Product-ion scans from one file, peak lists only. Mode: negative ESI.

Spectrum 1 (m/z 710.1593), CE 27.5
m/e: 61.988 283.025 647.163 255.030 285.040
I: 999 102 99 39 34

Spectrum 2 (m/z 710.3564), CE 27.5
m/e: 61.988
I: 999

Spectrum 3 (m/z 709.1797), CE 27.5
m/e: 285.040 563.120 286.044 431.098 61.988 564.123 229.051 255.030 257.046 284.032 209.118 227.035 93.035
I: 999 337 97 87 72 69 67 60 49 46 43 41 31

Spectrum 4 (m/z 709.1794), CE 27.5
m/e: 285.040 563.120 431.098 286.044 229.051 255.030 564.123 257.045 227.035
I: 999 200 186 92 56 46 45 42 38

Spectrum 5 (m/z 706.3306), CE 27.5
m/e: 61.988 674.349 183.139
I: 999 40 33

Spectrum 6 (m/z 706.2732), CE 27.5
m/e: 61.988 643.277 644.280 165.019 137.025 125.025 168.007
I: 999 314 77 65 53 48 31

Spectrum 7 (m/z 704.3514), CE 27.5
m/e: 61.988
I: 999

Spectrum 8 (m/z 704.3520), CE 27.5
m/e: 61.988
I: 999

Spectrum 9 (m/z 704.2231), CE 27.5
m/e: 61.988
I: 999

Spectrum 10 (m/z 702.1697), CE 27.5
m/e: 61.988 271.061 151.004
I: 999 83 36

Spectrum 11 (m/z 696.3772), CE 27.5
m/e: 61.988
I: 999

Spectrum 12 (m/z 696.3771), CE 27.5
m/e: 61.988
I: 999
